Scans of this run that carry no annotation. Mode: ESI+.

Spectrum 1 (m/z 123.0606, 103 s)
<pre>
[79.0486,15%]
[79.0603,13%]
[80.0572,65%]
[95.0543,13%]
[96.0508,58%]
[97.0023,13%]
[97.0138,11%]
[104.0026,30%]
[115.9749,12%]
[123.0621,100%]
</pre>

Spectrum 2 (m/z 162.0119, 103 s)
<pre>
[78.9922,30%]
[84.9670,57%]
[97.0015,19%]
[102.9764,34%]
[103.0337,19%]
[104.0024,50%]
[124.9815,20%]
[133.9857,69%]
[142.9898,100%]
[152.9579,28%]
</pre>

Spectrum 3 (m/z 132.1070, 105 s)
<pre>
[79.0605,4%]
[84.9666,100%]
[85.9919,6%]
[86.1046,17%]
[94.9943,6%]
[97.9648,4%]
[102.9774,12%]
[105.9989,5%]
[113.0064,7%]
[124.9800,7%]
</pre>

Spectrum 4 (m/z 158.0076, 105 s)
<pre>
[97.0015,5%]
[97.0141,5%]
[104.0006,12%]
[124.9790,15%]
[125.0084,7%]
[133.9857,58%]
[134.9462,5%]
[142.9901,100%]
[151.9938,7%]
[152.9588,5%]
</pre>

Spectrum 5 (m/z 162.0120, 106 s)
<pre>
[78.9924,12%]
[84.9657,18%]
[94.9991,11%]
[97.0027,20%]
[104.0006,20%]
[120.9851,8%]
[124.9773,19%]
[133.9858,47%]
[134.9488,9%]
[142.9899,100%]
</pre>

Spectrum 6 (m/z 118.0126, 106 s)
<pre>
[85.9920,18%]
[90.9550,5%]
[94.9986,61%]
[97.0040,28%]
[100.9496,5%]
[103.9695,8%]
[104.0021,100%]
[104.9793,9%]
</pre>

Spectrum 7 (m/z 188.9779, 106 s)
<pre>
[84.9669,100%]
[90.9552,8%]
[102.9799,13%]
[108.9658,9%]
[118.9503,11%]
[120.9906,11%]
[134.9467,7%]
[135.1198,6%]
[152.9565,11%]
[170.9669,15%]
</pre>

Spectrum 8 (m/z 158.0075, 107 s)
<pre>
[94.9973,6%]
[97.0023,6%]
[97.0134,6%]
[104.0020,13%]
[124.9802,6%]
[125.0107,6%]
[133.9850,57%]
[134.9870,6%]
[142.9899,100%]
[152.9563,6%]
</pre>

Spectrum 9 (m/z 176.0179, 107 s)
<pre>
[79.0061,34%]
[84.9672,86%]
[86.0094,20%]
[97.0137,65%]
[120.9591,26%]
[128.9403,22%]
[134.9476,37%]
[156.9687,100%]
[158.9731,25%]
[168.9705,26%]
</pre>

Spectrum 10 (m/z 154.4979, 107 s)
<pre>
[94.9974,16%]
[95.0165,5%]
[97.0021,7%]
[97.0166,7%]
[104.0025,27%]
[113.0067,6%]
[121.9664,5%]
[133.9857,32%]
[136.9426,8%]
[142.9906,100%]
</pre>

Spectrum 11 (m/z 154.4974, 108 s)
<pre>
[90.9456,7%]
[97.0011,10%]
[97.0143,12%]
[104.0014,9%]
[118.9499,7%]
[125.9958,7%]
[133.9862,76%]
[136.9426,8%]
[142.9899,100%]
[144.0111,8%]
</pre>

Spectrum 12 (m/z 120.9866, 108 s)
<pre>
[76.9873,16%]
[78.9925,25%]
[84.9673,100%]
[96.0509,7%]
[97.0024,25%]
[104.0041,7%]
[105.0064,8%]
[105.0519,10%]
[115.0119,7%]
[120.9875,8%]
</pre>

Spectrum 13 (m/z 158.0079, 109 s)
<pre>
[79.0051,8%]
[97.0030,7%]
[97.0146,7%]
[104.0031,12%]
[106.9704,8%]
[106.9984,7%]
[124.9809,14%]
[133.9857,37%]
[142.9893,100%]
[143.9891,8%]
</pre>

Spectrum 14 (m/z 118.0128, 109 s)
<pre>
[78.9914,10%]
[85.9919,6%]
[90.9567,9%]
[91.0565,4%]
[94.9972,40%]
[97.0034,6%]
[104.0025,100%]
[105.0003,7%]
[115.0115,7%]
</pre>

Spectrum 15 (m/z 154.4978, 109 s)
<pre>
[90.9536,8%]
[94.9982,7%]
[104.0018,26%]
[106.9697,28%]
[124.9805,26%]
[129.0053,8%]
[133.9847,63%]
[134.9839,8%]
[142.9905,100%]
[152.9595,8%]
</pre>

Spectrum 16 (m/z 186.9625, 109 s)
<pre>
[84.9687,37%]
[104.0034,28%]
[113.9663,24%]
[119.9826,31%]
[134.9812,27%]
[140.9673,33%]
[142.9916,86%]
[143.9868,100%]
[144.9911,26%]
[173.9729,36%]
</pre>

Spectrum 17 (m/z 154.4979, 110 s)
<pre>
[86.9998,9%]
[90.9590,11%]
[97.0026,24%]
[113.0079,9%]
[115.9743,16%]
[124.9791,13%]
[125.0081,11%]
[133.9857,90%]
[134.9451,32%]
[142.9886,100%]
</pre>

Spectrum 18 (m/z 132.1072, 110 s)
<pre>
[84.9671,100%]
[86.1051,4%]
[87.1061,5%]
[102.9766,16%]
[103.9994,10%]
[105.0019,4%]
[107.0002,6%]
[115.9774,5%]
[120.9842,5%]
[124.9805,16%]
</pre>

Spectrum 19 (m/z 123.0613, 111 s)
<pre>
[78.9914,17%]
[80.0574,100%]
[84.9679,19%]
[94.9982,21%]
[96.0484,23%]
[97.0063,16%]
[104.0045,21%]
[113.0085,18%]
[115.9751,24%]
[123.0603,80%]
</pre>

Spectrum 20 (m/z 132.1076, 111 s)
<pre>
[78.9829,7%]
[84.9675,100%]
[86.1055,12%]
[94.9986,5%]
[96.0041,7%]
[102.9779,17%]
[104.0030,22%]
[105.9964,6%]
[115.9716,9%]
[124.9770,16%]
</pre>

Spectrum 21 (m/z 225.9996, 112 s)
<pre>
[84.9619,16%]
[88.9581,26%]
[97.9729,17%]
[102.9772,14%]
[140.9662,17%]
[152.9587,17%]
[174.9886,100%]
[184.9757,67%]
[186.9519,15%]
[188.9783,21%]
</pre>

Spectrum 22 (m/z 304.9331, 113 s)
<pre>
[152.9562,11%]
[156.8889,9%]
[205.0897,9%]
[230.9286,10%]
[245.8978,10%]
[261.9145,18%]
[263.9079,100%]
[265.8999,11%]
[281.9261,23%]
[286.9436,9%]
</pre>

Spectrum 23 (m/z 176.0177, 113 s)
<pre>
[84.9670,100%]
[97.0018,22%]
[97.0151,41%]
[125.0095,28%]
[135.9987,38%]
[138.9703,18%]
[144.9875,15%]
[156.9690,93%]
[158.9734,16%]
[170.9684,22%]
</pre>

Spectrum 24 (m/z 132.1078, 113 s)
<pre>
[79.0065,9%]
[84.9672,100%]
[87.0013,6%]
[88.9996,6%]
[102.9761,25%]
[104.0034,8%]
[104.0306,6%]
[104.9979,13%]
[106.9703,7%]
[118.0548,6%]
</pre>

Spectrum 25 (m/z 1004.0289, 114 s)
<pre>
[84.0872,100%]
[84.9678,30%]
[86.1031,28%]
[87.1100,8%]
[202.9984,8%]
[247.9254,7%]
[250.9226,9%]
[411.9391,8%]
[798.2666,9%]
[943.9897,33%]
</pre>

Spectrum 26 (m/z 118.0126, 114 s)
<pre>
[78.9908,4%]
[81.9875,5%]
[85.9930,18%]
[90.9546,5%]
[94.9982,8%]
[95.9974,7%]
[97.0031,5%]
[104.0017,100%]
[113.0054,17%]
[115.0123,5%]
</pre>

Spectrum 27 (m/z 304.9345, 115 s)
<pre>
[227.8867,25%]
[239.8770,11%]
[245.8953,18%]
[246.8986,15%]
[249.8783,10%]
[261.9108,15%]
[263.9070,100%]
[264.9170,13%]
[280.9128,12%]
[281.9158,35%]
</pre>

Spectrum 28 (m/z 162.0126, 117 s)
<pre>
[84.9665,8%]
[94.9986,12%]
[97.0000,9%]
[104.0015,22%]
[113.0069,10%]
[115.9733,13%]
[124.9840,10%]
[133.9848,43%]
[142.9898,100%]
[152.9570,11%]
</pre>

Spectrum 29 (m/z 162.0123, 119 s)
<pre>
[84.9667,18%]
[97.0003,13%]
[104.0012,56%]
[124.9801,14%]
[133.9078,10%]
[133.9844,73%]
[142.9905,100%]
[143.1784,11%]
[152.9570,11%]
[156.9679,12%]
</pre>

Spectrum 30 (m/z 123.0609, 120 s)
<pre>
[76.9875,14%]
[78.0419,82%]
[79.0041,26%]
[80.0561,96%]
[85.9935,15%]
[94.9974,17%]
[99.0153,15%]
[104.0055,51%]
[115.0094,16%]
[123.0602,100%]
</pre>

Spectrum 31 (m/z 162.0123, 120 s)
<pre>
[84.9664,20%]
[89.9932,4%]
[104.0016,27%]
[115.0066,3%]
[118.9520,4%]
[124.9801,14%]
[133.9851,31%]
[142.9901,100%]
[148.1215,4%]
[154.9524,4%]
</pre>

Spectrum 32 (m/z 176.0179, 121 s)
<pre>
[79.0045,26%]
[84.9670,100%]
[97.0153,56%]
[102.9771,34%]
[116.9407,34%]
[116.9953,23%]
[138.9581,34%]
[152.9562,26%]
[156.9669,66%]
[172.9769,25%]
</pre>

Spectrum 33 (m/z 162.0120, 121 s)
<pre>
[84.9671,38%]
[94.9951,8%]
[104.0027,21%]
[115.9749,13%]
[124.9809,21%]
[133.9862,45%]
[134.0260,9%]
[134.9487,12%]
[142.9887,100%]
[152.9553,9%]
</pre>

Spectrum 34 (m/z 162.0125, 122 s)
<pre>
[84.9637,18%]
[90.9578,13%]
[97.0021,12%]
[104.0013,35%]
[124.9805,12%]
[133.9853,65%]
[134.9463,16%]
[142.9919,100%]
[143.9936,12%]
[152.9583,18%]
</pre>

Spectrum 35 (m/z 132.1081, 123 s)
<pre>
[74.9177,5%]
[84.9669,100%]
[86.1047,18%]
[86.9618,5%]
[98.9803,5%]
[102.9755,23%]
[104.0093,11%]
[104.9728,7%]
[120.9916,5%]
[124.9796,10%]
</pre>

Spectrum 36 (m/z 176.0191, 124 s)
<pre>
[84.9662,100%]
[97.0013,22%]
[97.0148,22%]
[107.0016,14%]
[120.9633,15%]
[120.9895,14%]
[134.9483,16%]
[138.9561,34%]
[156.9660,36%]
[158.9764,27%]
</pre>

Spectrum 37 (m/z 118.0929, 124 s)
<pre>
[94.9970,9%]
[96.9686,5%]
[97.0032,31%]
[103.9657,6%]
[103.9811,3%]
[104.0015,100%]
[113.0053,20%]
[118.0927,17%]
</pre>

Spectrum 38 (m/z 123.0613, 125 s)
<pre>
[78.0379,75%]
[78.9925,29%]
[80.0591,74%]
[84.9663,23%]
[95.0570,30%]
[96.0526,27%]
[97.0150,36%]
[98.9964,31%]
[104.0012,71%]
[123.0620,100%]
</pre>

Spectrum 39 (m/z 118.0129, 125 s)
<pre>
[74.9587,6%]
[78.9940,9%]
[85.9907,15%]
[94.9969,22%]
[97.0014,9%]
[104.0016,100%]
[104.0352,10%]
[105.0052,6%]
[113.0088,10%]
[115.0035,5%]
</pre>

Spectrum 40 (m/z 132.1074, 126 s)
<pre>
[84.9673,100%]
[86.1059,9%]
[89.0122,6%]
[91.9918,4%]
[94.9993,6%]
[96.0602,5%]
[102.9781,16%]
[104.0015,21%]
[106.0027,11%]
[120.9861,13%]
</pre>

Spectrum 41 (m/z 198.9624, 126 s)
<pre>
[84.0879,13%]
[84.9670,63%]
[134.9488,21%]
[156.9671,33%]
[170.9678,23%]
[174.9796,100%]
[176.9827,40%]
[188.9751,28%]
[192.9891,19%]
[194.9953,15%]
</pre>

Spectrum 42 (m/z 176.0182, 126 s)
<pre>
[79.0060,14%]
[83.9228,15%]
[84.9664,100%]
[96.9992,30%]
[97.0152,32%]
[138.9568,28%]
[152.9598,30%]
[156.9677,57%]
[158.0084,18%]
[164.9813,16%]
</pre>

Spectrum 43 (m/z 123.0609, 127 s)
<pre>
[78.9868,20%]
[79.0054,25%]
[80.0580,100%]
[81.0624,28%]
[96.0510,40%]
[99.0001,35%]
[103.9919,26%]
[104.0026,22%]
[105.0768,71%]
[123.0602,90%]
</pre>

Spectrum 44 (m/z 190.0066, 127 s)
<pre>
[84.9675,100%]
[89.9389,6%]
[102.9770,24%]
[116.0164,8%]
[120.9884,11%]
[121.9726,17%]
[134.9487,6%]
[152.9581,23%]
[178.9235,6%]
[186.9408,9%]
</pre>

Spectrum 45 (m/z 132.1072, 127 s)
<pre>
[74.9835,4%]
[84.9668,100%]
[86.1051,11%]
[86.9945,4%]
[102.9752,14%]
[104.0026,12%]
[105.0043,4%]
[115.9743,7%]
[124.9816,6%]
[125.9556,4%]
</pre>

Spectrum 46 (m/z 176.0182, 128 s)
<pre>
[84.9669,100%]
[125.0061,22%]
[135.9513,23%]
[136.0074,20%]
[140.9647,29%]
[152.9607,17%]
[156.9691,32%]
[164.9848,24%]
[170.9673,30%]
[172.9733,32%]
</pre>

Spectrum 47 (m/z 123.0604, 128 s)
<pre>
[78.0417,21%]
[79.0033,19%]
[80.0575,63%]
[81.0592,20%]
[85.9924,14%]
[97.0127,17%]
[105.0490,14%]
[106.0553,13%]
[115.9776,13%]
[123.0617,100%]
</pre>

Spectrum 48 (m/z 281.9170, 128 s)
<pre>
[223.9407,10%]
[225.8902,11%]
[234.9550,14%]
[239.9396,10%]
[245.8920,11%]
[252.9689,10%]
[263.9092,100%]
[264.9088,15%]
[265.9039,13%]
[281.9193,18%]
</pre>

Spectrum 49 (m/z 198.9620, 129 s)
<pre>
[84.9664,22%]
[102.9776,11%]
[156.9664,40%]
[158.9643,12%]
[174.9773,100%]
[176.9845,37%]
[188.9763,18%]
[192.9901,24%]
[194.9932,16%]
[198.9603,10%]
</pre>

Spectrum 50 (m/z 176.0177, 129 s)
<pre>
[84.9672,100%]
[102.9770,41%]
[106.9693,28%]
[125.0084,39%]
[134.9478,34%]
[138.9699,39%]
[152.9527,28%]
[156.9660,50%]
[158.9757,62%]
[170.9681,23%]
</pre>

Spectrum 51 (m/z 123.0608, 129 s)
<pre>
[79.0469,8%]
[80.0585,100%]
[94.9973,13%]
[95.9952,9%]
[96.0516,14%]
[99.0027,8%]
[104.0037,22%]
[106.0653,9%]
[117.0237,11%]
[123.0603,54%]
</pre>

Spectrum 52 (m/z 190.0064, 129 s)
<pre>
[84.9680,100%]
[102.9762,58%]
[121.9708,23%]
[138.9591,16%]
[138.9960,10%]
[141.1466,11%]
[156.9659,14%]
[168.9337,14%]
[174.9795,12%]
[186.9418,12%]
</pre>

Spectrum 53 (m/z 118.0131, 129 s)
<pre>
[76.9866,9%]
[78.9921,9%]
[85.9944,5%]
[91.1208,7%]
[94.9975,39%]
[97.0002,8%]
[104.0017,100%]
[105.0099,7%]
[113.0097,5%]
</pre>

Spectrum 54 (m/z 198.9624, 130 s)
<pre>
[79.0023,9%]
[126.1309,13%]
[138.9637,12%]
[156.9676,25%]
[158.0086,8%]
[162.9403,8%]
[174.9783,100%]
[175.9783,13%]
[176.9855,43%]
[192.9910,17%]
</pre>

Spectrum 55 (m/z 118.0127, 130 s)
<pre>
[79.0063,9%]
[94.9989,43%]
[97.0030,15%]
[103.1137,11%]
[103.9743,10%]
[104.0023,100%]
[113.0049,16%]
[113.9956,9%]
[114.0072,10%]
[115.0099,23%]
</pre>

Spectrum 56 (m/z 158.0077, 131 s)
<pre>
[79.0040,23%]
[97.0143,48%]
[104.0019,15%]
[106.9979,16%]
[115.9747,8%]
[124.9799,19%]
[125.0059,10%]
[133.9860,58%]
[134.9813,10%]
[142.9899,100%]
</pre>

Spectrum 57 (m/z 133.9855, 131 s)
<pre>
[85.9945,16%]
[86.9978,11%]
[97.0156,12%]
[99.0261,12%]
[104.0033,17%]
[107.0551,13%]
[115.9744,10%]
[125.0185,9%]
[128.0105,16%]
[133.9837,100%]
</pre>

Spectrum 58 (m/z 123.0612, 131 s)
<pre>
[78.0424,11%]
[79.0023,11%]
[80.0575,55%]
[82.0728,10%]
[89.8635,12%]
[94.9985,10%]
[96.0527,16%]
[97.0117,10%]
[99.9562,12%]
[123.0628,100%]
</pre>

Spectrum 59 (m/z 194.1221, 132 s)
<pre>
[79.0598,3%]
[84.9670,4%]
[105.0516,7%]
[107.0560,90%]
[108.0577,3%]
[135.0502,100%]
[136.0531,8%]
[174.9886,4%]
[194.1228,37%]
</pre>

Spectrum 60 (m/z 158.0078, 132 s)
<pre>
[79.0053,38%]
[97.0148,100%]
[104.0057,21%]
[106.9998,46%]
[116.9840,24%]
[124.9797,19%]
[125.0090,39%]
[133.9853,67%]
[142.9892,86%]
[154.9522,22%]
</pre>

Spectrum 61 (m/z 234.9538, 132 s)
<pre>
[81.0020,7%]
[105.0332,7%]
[130.0034,7%]
[185.9338,11%]
[186.9377,8%]
[201.9275,16%]
[203.9410,20%]
[204.9533,23%]
[216.9446,38%]
[234.9558,100%]
</pre>

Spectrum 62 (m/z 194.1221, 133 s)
<pre>
[79.0637,5%]
[81.0831,3%]
[84.9668,4%]
[89.0440,4%]
[107.0555,75%]
[108.0552,4%]
[135.0499,100%]
[136.0541,14%]
[186.9413,5%]
[194.1217,31%]
</pre>

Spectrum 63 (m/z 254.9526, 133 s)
<pre>
[169.9410,44%]
[176.9511,21%]
[185.9286,17%]
[186.9471,15%]
[201.9260,15%]
[216.9511,15%]
[234.9558,100%]
[236.9500,32%]
[239.9358,17%]
[252.9534,49%]
</pre>

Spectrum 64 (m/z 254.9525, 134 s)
<pre>
[167.9235,24%]
[169.9380,24%]
[199.9369,20%]
[203.9386,47%]
[213.9281,28%]
[216.9434,20%]
[234.9552,100%]
[235.9552,61%]
[252.9604,37%]
[254.9500,27%]
</pre>

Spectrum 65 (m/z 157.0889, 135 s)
<pre>
[79.0045,48%]
[84.9693,16%]
[89.0004,8%]
[97.0146,100%]
[102.1411,10%]
[106.9980,25%]
[110.0490,8%]
[125.0144,10%]
[133.9845,14%]
[142.9918,49%]
</pre>

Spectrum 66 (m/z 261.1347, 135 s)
<pre>
[84.9678,14%]
[142.9909,100%]
[143.9844,15%]
[163.9736,14%]
[181.9172,16%]
[234.9584,15%]
[236.9410,21%]
[252.9657,17%]
[254.9712,17%]
[261.1339,47%]
</pre>

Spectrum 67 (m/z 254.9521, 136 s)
<pre>
[84.9661,28%]
[158.9319,23%]
[169.9369,30%]
[200.9502,31%]
[203.9196,25%]
[203.9437,36%]
[234.9569,100%]
[235.9524,46%]
[236.9570,26%]
[252.9544,41%]
</pre>

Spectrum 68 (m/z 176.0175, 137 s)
<pre>
[78.9992,41%]
[84.9680,69%]
[86.0083,50%]
[95.0149,100%]
[113.9704,37%]
[125.0082,55%]
[135.0065,49%]
[156.9670,69%]
[165.0115,37%]
[170.9770,36%]
</pre>

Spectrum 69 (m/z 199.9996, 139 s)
<pre>
[79.0044,23%]
[84.9652,18%]
[125.0080,14%]
[128.1479,33%]
[134.9460,28%]
[146.9631,16%]
[158.9744,35%]
[175.9765,24%]
[176.9835,100%]
[194.9958,55%]
</pre>

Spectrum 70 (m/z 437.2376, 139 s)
<pre>
[181.0453,10%]
[225.0879,12%]
[262.9471,11%]
[263.9035,11%]
[304.3346,11%]
[337.3516,10%]
[368.8781,10%]
[396.8818,10%]
[414.2069,10%]
[437.2376,100%]
</pre>

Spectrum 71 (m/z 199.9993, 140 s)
<pre>
[90.9524,34%]
[97.0146,29%]
[114.9770,23%]
[125.0083,26%]
[158.9720,21%]
[174.9930,20%]
[175.9733,25%]
[176.9850,100%]
[178.9861,21%]
[194.9980,40%]
</pre>

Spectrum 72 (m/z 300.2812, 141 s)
<pre>
[81.0800,46%]
[84.0879,65%]
[140.1485,45%]
[171.1297,40%]
[209.1539,89%]
[230.9317,46%]
[235.1717,90%]
[248.9389,43%]
[275.1941,40%]
[300.2810,100%]
</pre>

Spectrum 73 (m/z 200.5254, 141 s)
<pre>
[81.0775,23%]
[84.0893,22%]
[90.9557,18%]
[109.0799,20%]
[125.0111,18%]
[140.1476,20%]
[140.9593,22%]
[176.9860,100%]
[186.9977,15%]
[194.9931,20%]
</pre>

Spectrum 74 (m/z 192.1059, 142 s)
<pre>
[107.0551,19%]
[108.0808,14%]
[110.0685,18%]
[134.0643,13%]
[135.0498,16%]
[139.0116,12%]
[150.0945,44%]
[152.0060,12%]
[163.9865,12%]
[192.1057,100%]
</pre>

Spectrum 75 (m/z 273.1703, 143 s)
<pre>
[79.0601,23%]
[95.0272,22%]
[121.1097,19%]
[164.9263,18%]
[190.9465,20%]
[198.9362,18%]
[216.9460,21%]
[234.9535,51%]
[250.9444,17%]
[273.1678,100%]
</pre>

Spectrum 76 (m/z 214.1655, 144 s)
<pre>
[79.0293,33%]
[84.9665,100%]
[95.0216,14%]
[102.9780,12%]
[123.0398,12%]
[129.0529,33%]
[131.9381,11%]
[142.9903,11%]
[145.0502,13%]
[170.9664,16%]
</pre>

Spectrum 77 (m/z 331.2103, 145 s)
<pre>
[159.1663,6%]
[161.9879,7%]
[166.9510,10%]
[190.9711,11%]
[199.9617,6%]
[202.9726,8%]
[273.8964,6%]
[307.0001,8%]
[329.1979,17%]
[331.2108,100%]
</pre>

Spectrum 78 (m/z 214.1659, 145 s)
<pre>
[79.0298,34%]
[84.9674,100%]
[95.0215,14%]
[97.0311,10%]
[102.9745,37%]
[103.0115,10%]
[120.0677,12%]
[120.9913,23%]
[154.0621,15%]
[161.0157,10%]
</pre>

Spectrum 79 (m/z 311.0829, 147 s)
<pre>
[80.0564,14%]
[92.0563,91%]
[93.0602,16%]
[108.0507,100%]
[141.0570,15%]
[154.0662,18%]
[156.0160,23%]
[156.0820,96%]
[173.0621,14%]
[311.0815,37%]
</pre>

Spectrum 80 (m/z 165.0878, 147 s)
<pre>
[84.9668,100%]
[86.0103,14%]
[94.0065,8%]
[95.0175,31%]
[102.9762,13%]
[103.0118,14%]
[124.0950,9%]
[142.9891,10%]
[150.9789,10%]
[151.0775,8%]
</pre>

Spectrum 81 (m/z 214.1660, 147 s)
<pre>
[77.0128,37%]
[79.0297,100%]
[84.9645,66%]
[91.0587,20%]
[98.9833,19%]
[99.0672,23%]
[142.0039,23%]
[174.1407,19%]
[191.1499,20%]
[212.0388,19%]
</pre>

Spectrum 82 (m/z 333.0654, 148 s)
<pre>
[77.0492,10%]
[113.8811,9%]
[132.9476,10%]
[150.9546,12%]
[162.9097,10%]
[179.9464,10%]
[184.9586,12%]
[206.0984,31%]
[331.2128,65%]
[333.0682,100%]
</pre>

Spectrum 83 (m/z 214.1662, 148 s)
<pre>
[79.0274,48%]
[84.9667,100%]
[86.9627,14%]
[95.0241,19%]
[102.9754,10%]
[120.9921,11%]
[170.0568,10%]
[198.0266,13%]
[199.0703,13%]
[202.0370,19%]
</pre>

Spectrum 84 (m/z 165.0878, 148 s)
<pre>
[84.9664,100%]
[85.0042,10%]
[93.0191,12%]
[94.0070,11%]
[95.0153,35%]
[102.9754,13%]
[104.0142,10%]
[107.0810,11%]
[142.0776,13%]
[161.0173,12%]
</pre>

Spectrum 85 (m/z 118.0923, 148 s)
<pre>
[78.9949,21%]
[91.0595,9%]
[94.9501,12%]
[96.9987,12%]
[97.0105,9%]
[100.0322,8%]
[104.0042,9%]
[106.0210,12%]
[114.9872,10%]
[118.0927,100%]
</pre>

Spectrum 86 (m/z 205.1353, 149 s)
<pre>
[81.0777,6%]
[84.9669,6%]
[120.0298,6%]
[134.0048,20%]
[147.9840,6%]
[178.1219,36%]
[179.0058,7%]
[188.9649,6%]
[200.0786,6%]
[205.1343,100%]
</pre>

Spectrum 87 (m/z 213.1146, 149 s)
<pre>
[77.0123,11%]
[84.9670,100%]
[89.0481,12%]
[95.0226,12%]
[102.0454,12%]
[120.9868,21%]
[125.0019,13%]
[142.9876,10%]
[191.1527,12%]
[213.1132,28%]
</pre>

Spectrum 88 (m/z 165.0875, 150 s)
<pre>
[84.9674,100%]
[95.0161,19%]
[100.9853,13%]
[102.0214,9%]
[102.9761,14%]
[120.9889,9%]
[142.1499,8%]
[142.9895,13%]
[148.0471,9%]
[151.0760,8%]
</pre>

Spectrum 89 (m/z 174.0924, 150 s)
<pre>
[77.0049,37%]
[81.0019,29%]
[86.0106,81%]
[95.0145,100%]
[104.0147,20%]
[122.0275,21%]
[132.9671,32%]
[134.0765,16%]
[151.0759,53%]
[154.9781,18%]
</pre>

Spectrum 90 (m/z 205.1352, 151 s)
<pre>
[79.0291,32%]
[84.9674,100%]
[140.9957,18%]
[146.0656,25%]
[152.9526,29%]
[174.9939,21%]
[178.1228,38%]
[193.0379,21%]
[203.0668,18%]
[205.1351,94%]
</pre>

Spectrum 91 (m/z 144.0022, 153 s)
<pre>
[84.0883,13%]
[84.9672,25%]
[86.0072,14%]
[95.0148,100%]
[98.0005,12%]
[102.9766,21%]
[103.0135,15%]
[113.0861,12%]
[116.9742,14%]
[121.9721,22%]
</pre>

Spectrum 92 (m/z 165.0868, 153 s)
<pre>
[77.0035,5%]
[84.9673,100%]
[86.0091,12%]
[94.9975,5%]
[95.0166,38%]
[102.9776,24%]
[106.0173,5%]
[120.9950,5%]
[142.0632,6%]
[152.9904,7%]
</pre>

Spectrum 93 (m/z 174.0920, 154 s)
<pre>
[86.0121,12%]
[88.0219,11%]
[95.0155,100%]
[102.0241,12%]
[103.9698,9%]
[104.0213,13%]
[109.0105,8%]
[149.0220,8%]
[151.0761,22%]
[152.9956,10%]
</pre>

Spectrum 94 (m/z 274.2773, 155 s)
<pre>
[88.0832,30%]
[102.0989,5%]
[102.9758,6%]
[106.0918,7%]
[106.9582,6%]
[228.1169,6%]
[234.9552,23%]
[256.2651,20%]
[257.2714,9%]
[274.2772,100%]
</pre>

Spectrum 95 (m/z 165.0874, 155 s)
<pre>
[84.9663,100%]
[86.0114,18%]
[87.0324,11%]
[95.0160,41%]
[102.9748,35%]
[103.0147,18%]
[103.0629,15%]
[120.9855,25%]
[138.9836,13%]
[141.0221,10%]
</pre>

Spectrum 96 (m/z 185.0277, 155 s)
<pre>
[84.9682,46%]
[102.9616,19%]
[113.0135,14%]
[116.9765,100%]
[117.9674,15%]
[142.9879,17%]
[143.9681,14%]
[153.0276,16%]
[173.0472,16%]
[174.0255,13%]
</pre>

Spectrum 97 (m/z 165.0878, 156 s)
<pre>
[77.0060,16%]
[81.0532,13%]
[84.9668,100%]
[86.0113,35%]
[95.0153,41%]
[96.0053,14%]
[102.9775,32%]
[107.0689,13%]
[142.0714,27%]
[144.0722,16%]
</pre>

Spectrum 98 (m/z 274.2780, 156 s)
<pre>
[84.9656,14%]
[88.0817,14%]
[157.0124,12%]
[168.9783,10%]
[172.0722,10%]
[174.9961,10%]
[186.9436,12%]
[234.9589,32%]
[265.1281,10%]
[274.2779,100%]
</pre>

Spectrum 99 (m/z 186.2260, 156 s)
<pre>
[84.9664,54%]
[104.9594,17%]
[116.9773,100%]
[117.9845,38%]
[118.9460,19%]
[118.9724,30%]
[120.9849,25%]
[143.9532,17%]
[153.0268,17%]
[186.2278,19%]
</pre>

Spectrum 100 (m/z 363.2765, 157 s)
<pre>
[93.0475,11%]
[109.0069,11%]
[121.0198,16%]
[137.0169,25%]
[153.0084,51%]
[155.0237,16%]
[156.0271,10%]
[157.0006,18%]
[171.0194,100%]
[173.0165,22%]
</pre>

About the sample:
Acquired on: impact
Method: organic extract, LC-MS positive
Run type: blank
Title: Leishmania major ear infection Apr 2017
Repository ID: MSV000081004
